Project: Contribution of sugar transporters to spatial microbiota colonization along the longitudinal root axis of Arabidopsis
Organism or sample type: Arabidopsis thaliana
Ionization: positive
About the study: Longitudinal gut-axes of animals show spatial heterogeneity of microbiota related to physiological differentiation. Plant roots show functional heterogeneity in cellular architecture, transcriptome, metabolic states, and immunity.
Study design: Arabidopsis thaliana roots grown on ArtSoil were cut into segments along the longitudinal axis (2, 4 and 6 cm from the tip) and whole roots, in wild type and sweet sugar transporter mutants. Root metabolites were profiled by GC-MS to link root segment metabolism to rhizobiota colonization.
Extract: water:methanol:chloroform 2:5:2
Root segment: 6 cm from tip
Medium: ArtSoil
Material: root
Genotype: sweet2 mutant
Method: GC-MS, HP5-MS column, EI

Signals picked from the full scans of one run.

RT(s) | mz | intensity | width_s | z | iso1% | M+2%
1023 | 257.2 | 3.1e4 | 2 | 1 | 25 | 8
1023 | 98.1 | 2.9e4 | 2 | - | - | -
1023 | 81.1 | 2.9e4 | 2 | - | - | -
1023 | 159.1 | 2.9e4 | 2 | 1 | 17 | 7
1023 | 143.0 | 2.5e4 | 2 | - | - | -
1023 | 71.1 | 2.4e4 | 2 | - | - | -
1023 | 67.1 | 2.2e4 | 2 | - | - | -
1023 | 111.1 | 2.1e4 | 2 | - | - | -
1023 | 171.1 | 1.8e4 | 2 | 1 | 17 | -
1023 | 243.2 | 1.8e4 | 2 | - | - | -
1023 | 84.1 | 1.7e4 | 2 | - | - | -
1023 | 72.1 | 1.6e4 | 2 | - | - | -
1023 | 271.2 | 1.6e4 | 2 | 1 | 26 | 11
1023 | 85.1 | 1.5e4 | 2 | - | - | -
1023 | 61.0 | 1.5e4 | 2 | 1 | 8 | 8
1023 | 109.1 | 1.5e4 | 2 | - | - | -
1023 | 89.0 | 1.3e4 | 2 | - | - | -
1023 | 241.1 | 1.3e4 | 2 | - | - | -
1023 | 99.0 | 1.2e4 | 2 | - | - | -
1023 | 70.1 | 1.2e4 | 2 | - | - | -
1025 | 299.1 | 1.7e4 | 4 | 1 | 28 | 16
1026 | 227.0 | 1.4e4 | 4 | 1 | 22 | -
1027 | 414.2 | 5.5e4 | 2 | 1 | 35 | 16
1027 | 242.1 | 2.0e4 | 1 | - | - | -
1027 | 156.1 | 1.5e4 | 2 | - | - | -
1032 | 333.1 | 1.8e4 | 2 | - | - | -
1037 | 73.0 | 3.2e4 | 3 | - | - | -
1037 | 429.1 | 3.0e4 | 2 | 1 | 43 | 26
1037 | 355.1 | 2.9e4 | 2 | 1 | 38 | 24
1037 | 221.1 | 2.4e4 | 2 | 1 | 24 | 14
1037 | 281.0 | 2.0e4 | 2 | 1 | 31 | 20
1075 | 73.0 | 2.7e4 | 3 | - | - | -
1075 | 299.0 | 1.5e4 | 2 | 1 | 26 | 17
1075 | 387.1 | 1.4e4 | 2 | 1 | 35 | 22
1094 | 73.1 | 5.3e4 | 2 | 1 | 10 | -
1094 | 281.0 | 4.1e4 | 2 | 1 | 31 | 20
1094 | 221.1 | 4.1e4 | 2 | 1 | 24 | 15
1094 | 355.1 | 3.8e4 | 2 | 1 | 39 | 23
1094 | 429.1 | 3.6e4 | 2 | 1 | 40 | 29
1094 | 503.2 | 1.8e4 | 2 | 1 | 47 | -
1094 | 341.0 | 1.3e4 | 2 | 1 | 29 | 24
1140 | 204.1 | 3.2e4 | 2 | 1 | 24 | 10
1142 | 217.1 | 1.5e4 | 2 | 1 | 25 | 16
1147 | 73.1 | 7.3e4 | 2 | 1 | 10 | -
1148 | 355.1 | 9.6e4 | 2 | 1 | 36 | 23
1148 | 221.1 | 7.4e4 | 2 | 1 | 24 | 15
1148 | 281.0 | 7.1e4 | 2 | 1 | 28 | 18
1148 | 429.1 | 4.2e4 | 2 | 1 | 44 | -
1148 | 295.1 | 2.2e4 | 2 | 1 | 30 | 18
1148 | 503.2 | 2.0e4 | 2 | 1 | 48 | -
1148 | 341.0 | 1.8e4 | 2 | 1 | 38 | 26
1148 | 431.1 | 1.3e4 | 2 | 1 | 32 | 12
1197 | 73.1 | 5.2e5 | 2 | 1 | 9 | 11
1197 | 217.1 | 5.1e5 | 2 | 1 | 23 | 11
1197 | 271.1 | 2.0e5 | 2 | 1 | 24 | 11
1197 | 169.1 | 1.7e5 | 2 | 1 | 15 | 8
1197 | 103.0 | 1.4e5 | 2 | 1 | 9 | 5
1197 | 129.0 | 1.2e5 | 2 | 1 | 15 | 23
1197 | 243.1 | 1.2e5 | 2 | 1 | 22 | 28
1197 | 191.1 | 8.9e4 | 2 | 1 | 18 | 14
1197 | 331.1 | 4.7e4 | 2 | 1 | 36 | 25
1197 | 230.1 | 4.2e4 | 2 | - | - | -
1197 | 189.1 | 4.1e4 | 2 | 1 | 23 | -
1197 | 133.0 | 3.8e4 | 2 | 1 | 17 | 13
1197 | 117.0 | 3.3e4 | 2 | 1 | 12 | 17
1197 | 257.1 | 3.0e4 | 2 | 1 | 25 | -
1197 | 229.1 | 3.0e4 | 2 | - | - | -
1197 | 157.0 | 2.8e4 | 2 | 1 | 19 | 18
1197 | 143.0 | 2.1e4 | 2 | 1 | 14 | -
1197 | 155.0 | 1.9e4 | 2 | - | - | -
1197 | 305.1 | 1.9e4 | 2 | - | - | -
1197 | 203.1 | 1.8e4 | 2 | - | - | -
1197 | 291.1 | 1.4e4 | 2 | - | - | -
1197 | 206.1 | 1.3e4 | 2 | - | - | -
1197 | 345.1 | 1.3e4 | 2 | - | - | -
1198 | 361.2 | 1.5e6 | 2 | 1 | 32 | 16
1198 | 147.1 | 3.2e5 | 2 | 1 | 16 | 12
1198 | 437.2 | 2.4e5 | 2 | 1 | 39 | 20
1198 | 221.1 | 1.4e5 | 2 | 1 | 26 | 13
1198 | 281.0 | 1.0e5 | 2 | 1 | 29 | 18
1198 | 451.3 | 9.8e4 | 2 | 1 | 40 | 22
1198 | 319.2 | 9.1e4 | 2 | - | - | -
1198 | 204.1 | 5.0e4 | 2 | - | - | -
1198 | 205.1 | 4.9e4 | 2 | - | - | -
1198 | 320.1 | 3.5e4 | 2 | - | - | -
1198 | 231.1 | 2.7e4 | 2 | - | - | -
1198 | 369.1 | 1.9e4 | 2 | 1 | 41 | 26
1198 | 259.1 | 1.9e4 | 2 | 1 | 24 | 13
1198 | 321.1 | 1.6e4 | 2 | 1 | 28 | 16
1198 | 215.1 | 1.5e4 | 2 | - | - | -
1198 | 401.0 | 1.4e4 | 2 | 1 | 40 | -
1198 | 355.1 | 1.5e5 | 2 | 1 | 36 | 25
1198 | 429.1 | 1.2e5 | 2 | 1 | 42 | 28
1198 | 295.1 | 4.3e4 | 2 | 1 | 31 | 18
1198 | 341.0 | 3.3e4 | 2 | 1 | 34 | 28
1198 | 503.2 | 2.6e4 | 2 | 1 | 47 | -
1198 | 267.0 | 1.7e4 | 2 | 1 | 30 | 25
1198 | 415.0 | 1.4e4 | 2 | 1 | 39 | -
1198 | 265.0 | 1.2e4 | 2 | 1 | 26 | -
1201 | 239.2 | 1.5e4 | 2 | 1 | 19 | -
1206 | 239.2 | 2.1e4 | 2 | 1 | 18 | 4
1206 | 204.1 | 1.6e4 | 2 | - | - | -
1234 | 185.1 | 4.0e4 | 2 | 1 | 13 | -
1234 | 70.1 | 1.3e4 | 2 | - | - | -
1240 | 204.1 | 1.3e4 | 2 | - | - | -
1244 | 355.1 | 1.4e5 | 2 | 1 | 33 | 23
1244 | 221.1 | 1.4e5 | 2 | 1 | 24 | 14
1244 | 147.1 | 1.3e5 | 2 | 1 | 16 | 9
1244 | 281.0 | 1.1e5 | 2 | 1 | 29 | 17
1244 | 73.1 | 1.1e5 | 2 | 1 | 9 | -
1244 | 295.1 | 4.6e4 | 2 | 1 | 30 | 17
1244 | 503.2 | 3.8e4 | 2 | 1 | 48 | -
1244 | 341.0 | 3.3e4 | 2 | 1 | 32 | 25
1244 | 431.1 | 3.2e4 | 2 | 1 | 29 | 11
1244 | 369.1 | 2.0e4 | 2 | 1 | 40 | 25
1244 | 267.0 | 1.9e4 | 2 | 1 | 28 | 25
1244 | 415.1 | 1.4e4 | 2 | 1 | 39 | 26
1244 | 505.2 | 1.4e4 | 2 | 1 | 36 | 14
1244 | 401.0 | 1.3e4 | 2 | 1 | 38 | -
1244 | 327.0 | 1.3e4 | 2 | 1 | 30 | 29
1244 | 429.1 | 1.0e5 | 2 | 1 | 44 | -
1267 | 267.2 | 2.1e4 | 2 | 1 | 23 | -
1272 | 73.0 | 3.9e4 | 3 | - | - | -
1272 | 267.2 | 2.6e4 | 3 | - | - | -
1272 | 201.1 | 1.4e4 | 3 | 1 | 23 | -
1272 | 341.2 | 1.3e4 | 3 | 1 | 28 | -
1273 | 148.0 | 2.2e4 | 3 | - | - | -
1284 | 204.1 | 2.1e4 | 2 | 1 | 25 | 13
1288 | 221.1 | 1.4e5 | 2 | 1 | 24 | 14
1288 | 147.1 | 1.3e5 | 2 | 1 | 17 | 10
1288 | 281.0 | 1.1e5 | 2 | 1 | 30 | 18
1288 | 73.1 | 1.0e5 | 2 | 1 | 10 | -
1288 | 267.0 | 1.9e4 | 2 | 1 | 28 | -
1288 | 355.1 | 1.4e5 | 2 | 1 | 36 | 23
1288 | 429.1 | 9.0e4 | 2 | 1 | 44 | -
1288 | 295.1 | 4.4e4 | 2 | 1 | 32 | 19
1288 | 503.2 | 3.4e4 | 2 | 1 | 54 | -
1288 | 341.0 | 3.2e4 | 2 | 1 | 33 | 25
1288 | 431.1 | 2.7e4 | 2 | 1 | 31 | 12
1288 | 369.1 | 2.1e4 | 2 | 1 | 37 | 27
1288 | 415.1 | 1.4e4 | 2 | 1 | 39 | 28
1288 | 327.0 | 1.4e4 | 2 | 1 | 29 | 28
1288 | 505.2 | 1.3e4 | 2 | 1 | 36 | 15
1288 | 401.0 | 1.3e4 | 2 | 1 | 38 | -
1296 | 204.1 | 4.4e4 | 2 | 1 | 24 | -
1297 | 217.1 | 1.7e4 | 3 | - | - | -
1297 | 197.0 | 1.4e4 | 2 | 1 | 22 | 10
1317 | 73.1 | 5.5e4 | 2 | - | - | -
1317 | 324.1 | 3.5e4 | 1 | 1 | 28 | 12
1317 | 217.1 | 3.2e4 | 2 | 1 | 25 | 14
1317 | 361.2 | 2.9e4 | 1 | 1 | 32 | 16
1317 | 129.1 | 1.3e4 | 2 | - | - | -
1319 | 204.1 | 7.5e4 | 2 | 1 | 23 | 12
1329 | 147.0 | 1.2e5 | 2 | 1 | 17 | -
1329 | 73.1 | 8.9e4 | 2 | 1 | 11 | -
1329 | 221.1 | 1.2e5 | 2 | 1 | 23 | 13
1329 | 355.1 | 1.1e5 | 2 | 1 | 35 | 24
1329 | 281.0 | 1.0e5 | 2 | 1 | 29 | 19
1329 | 429.1 | 7.9e4 | 2 | 1 | 43 | 30
1329 | 295.1 | 4.0e4 | 2 | 1 | 31 | 20
1329 | 341.0 | 2.8e4 | 2 | 1 | 32 | 28
1329 | 369.1 | 1.9e4 | 2 | - | - | -
1329 | 267.0 | 1.8e4 | 2 | 1 | 30 | -
1329 | 327.0 | 1.3e4 | 3 | 1 | 30 | -
1329 | 503.2 | 2.6e4 | 2 | 1 | 50 | -
1365 | 217.1 | 1.3e4 | 3 | - | - | -
1372 | 221.1 | 7.8e4 | 2 | 1 | 24 | 15
1372 | 281.0 | 7.6e4 | 3 | 1 | 28 | 17
1372 | 73.1 | 5.9e4 | 2 | 1 | 13 | -
1372 | 341.0 | 2.2e4 | 2 | 1 | 32 | 27
1372 | 267.0 | 1.3e4 | 3 | - | - | -
1373 | 355.1 | 7.3e4 | 2 | 1 | 36 | 23
1373 | 429.1 | 5.0e4 | 2 | 1 | 45 | -
1373 | 295.1 | 2.6e4 | 2 | - | - | -
1373 | 503.2 | 1.8e4 | 2 | 1 | 46 | -
1373 | 431.1 | 1.6e4 | 2 | 1 | 30 | 12
1411 | 83.1 | 2.0e4 | 2 | 1 | 13 | -
1411 | 129.1 | 1.4e4 | 2 | - | - | -
1411 | 255.1 | 1.4e4 | 2 | 1 | 22 | -
1420 | 217.1 | 1.5e4 | 3 | - | - | -
1422 | 73.1 | 4.6e4 | 4 | - | - | -
1422 | 221.1 | 5.3e4 | 3 | 1 | 25 | 15
1422 | 355.1 | 4.6e4 | 3 | 1 | 35 | 27
1422 | 429.1 | 3.2e4 | 3 | 1 | 46 | -
1422 | 295.1 | 1.8e4 | 3 | 1 | 31 | 21
1422 | 282.0 | 1.7e4 | 3 | - | - | -
1422 | 341.0 | 1.6e4 | 3 | 1 | 35 | -
1435 | 105.1 | 1.5e4 | 2 | - | - | -
1435 | 129.1 | 6.7e4 | 2 | 1 | 17 | 24
1435 | 357.4 | 5.7e4 | 2 | 1 | 26 | 5
1435 | 121.1 | 2.4e4 | 2 | - | - | -
1435 | 95.1 | 2.4e4 | 2 | - | - | -
1435 | 381.4 | 2.4e4 | 2 | 1 | 33 | 9
1435 | 119.1 | 2.3e4 | 2 | - | - | -
1435 | 145.1 | 2.3e4 | 2 | - | - | -
1435 | 107.1 | 2.0e4 | 2 | - | - | -
1435 | 81.1 | 2.0e4 | 2 | - | - | -
1435 | 255.2 | 2.0e4 | 2 | 1 | 26 | 13
1435 | 161.1 | 1.7e4 | 2 | - | - | -
1435 | 159.1 | 1.7e4 | 2 | - | - | -
